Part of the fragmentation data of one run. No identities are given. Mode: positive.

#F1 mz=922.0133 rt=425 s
  {922.0166, 100}
  {301.1436, 20}
  {302.1346, 13}
  {666.4771, 10}
  {789.9890, 7}
  {790.9718, 5}
  {527.0637, 5}
  {667.4534, 5}
  {789.8719, 5}
  {301.1904, 5}
  {558.8584, 5}

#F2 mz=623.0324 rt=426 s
  {540.0043, 100}
  {623.0334, 68}
  {477.9856, 46}
  {558.0165, 34}
  {475.9949, 31}
  {393.9696, 23}
  {455.9837, 22}
  {413.9781, 16}
  {331.9541, 15}
  {415.9738, 13}
  {541.0118, 11}
  {329.9603, 9}
  {289.9467, 9}
  {351.9644, 8}
  {287.9446, 6}
  {457.9902, 6}
  {292.9231, 6}
  {395.9646, 6}

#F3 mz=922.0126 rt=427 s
  {922.0130, 100}
  {301.1363, 37}
  {531.2512, 10}
  {677.9778, 8}
  {303.1522, 6}
  {789.9833, 6}
  {828.5485, 6}
  {206.0373, 5}
  {301.0820, 5}
  {303.2394, 5}
  {338.2346, 5}

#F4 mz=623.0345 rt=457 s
  {540.0073, 100}
  {623.0360, 84}
  {477.9902, 39}
  {558.0183, 33}
  {393.9677, 28}
  {455.9890, 25}
  {475.9958, 23}
  {415.9682, 14}
  {413.9771, 13}
  {351.9576, 12}
  {331.9547, 12}
  {289.9460, 9}
  {478.9823, 9}
  {540.9918, 9}
  {353.9456, 7}
  {269.9344, 7}
  {287.9541, 5}
  {290.9256, 5}

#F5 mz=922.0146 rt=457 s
  {922.0104, 100}
  {804.5568, 12}
  {805.5444, 11}
  {745.4775, 11}
  {200.9510, 8}
  {301.1474, 7}
  {302.1374, 7}
  {226.9497, 7}
  {792.7194, 6}
  {281.0206, 6}
  {600.4210, 6}
  {204.1808, 6}
  {467.2489, 6}
  {378.9038, 5}
  {326.9149, 5}
  {385.1334, 5}
  {222.8715, 5}
  {184.0590, 5}

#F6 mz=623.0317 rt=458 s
  {540.0060, 100}
  {623.0348, 83}
  {477.9897, 44}
  {558.0216, 37}
  {393.9658, 33}
  {475.9911, 26}
  {415.9707, 22}
  {541.0110, 19}
  {455.9890, 19}
  {331.9526, 17}
  {413.9731, 14}
  {457.9784, 9}
  {478.9878, 8}
  {539.9006, 8}
  {289.9407, 7}
  {351.9616, 7}
  {353.9594, 7}
  {269.9340, 7}

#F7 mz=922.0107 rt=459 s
  {922.0160, 100}
  {146.9802, 25}
  {301.1455, 21}
  {134.9957, 11}
  {621.4827, 9}
  {745.4832, 8}
  {302.1301, 7}
  {522.2994, 7}
  {804.5261, 7}
  {804.5663, 6}
  {157.0337, 6}
  {644.4208, 6}
  {324.9969, 6}
  {778.5266, 6}
  {789.9706, 6}
  {184.0729, 6}
  {623.4913, 6}
  {310.9232, 6}

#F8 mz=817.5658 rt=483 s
  {184.0706, 100}
  {804.5436, 14}
  {146.9812, 11}
  {185.0789, 10}
  {805.5450, 7}
  {771.4957, 6}
  {621.4702, 6}
  {622.4919, 5}
  {645.4725, 4}
  {647.5006, 4}
  {808.5855, 4}
  {745.4950, 4}
  {125.0031, 4}
  {745.4672, 4}
  {772.4882, 4}
  {805.4977, 3}
  {815.6832, 3}
  {770.4484, 3}

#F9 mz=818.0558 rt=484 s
  {184.0718, 100}
  {804.5363, 13}
  {621.4752, 11}
  {185.0760, 10}
  {146.9792, 9}
  {745.4791, 9}
  {771.4821, 8}
  {805.5574, 7}
  {647.4955, 7}
  {772.5103, 5}
  {621.4057, 5}
  {648.5132, 4}
  {770.4779, 4}
  {806.5480, 4}
  {808.6093, 4}
  {746.4911, 4}
  {526.3082, 3}
  {808.5521, 3}

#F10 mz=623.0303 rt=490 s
  {540.0025, 100}
  {623.0319, 90}
  {477.9879, 41}
  {558.0203, 36}
  {393.9669, 34}
  {475.9913, 23}
  {415.9709, 21}
  {455.9870, 21}
  {331.9506, 19}
  {540.9999, 15}
  {413.9787, 14}
  {539.9206, 13}
  {289.9410, 10}
  {351.9602, 10}
  {411.9718, 6}
  {353.9510, 6}
  {291.9408, 6}
  {391.9707, 6}

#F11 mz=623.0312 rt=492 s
  {540.0030, 100}
  {623.0356, 68}
  {477.9887, 40}
  {558.0193, 24}
  {455.9781, 23}
  {393.9688, 22}
  {413.9762, 21}
  {475.9898, 19}
  {351.9601, 11}
  {415.9750, 11}
  {331.9537, 11}
  {245.9373, 9}
  {269.9397, 9}
  {541.0160, 9}
  {371.9742, 8}
  {329.9568, 8}
  {289.9428, 7}
  {373.9623, 7}

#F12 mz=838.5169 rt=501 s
  {184.0716, 100}
  {146.9818, 44}
  {597.4933, 29}
  {780.5612, 27}
  {721.4738, 24}
  {781.5609, 17}
  {185.0832, 11}
  {598.4916, 10}
  {722.5057, 7}
  {598.4411, 6}
  {186.0843, 5}
  {722.4494, 5}
  {781.4485, 5}
  {575.5263, 5}
  {226.9560, 4}
  {652.6057, 4}
  {647.5010, 4}
  {782.4658, 4}

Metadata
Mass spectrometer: maXis
Method: positive mode LC-MS/MS, maXis
Run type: blank
Title: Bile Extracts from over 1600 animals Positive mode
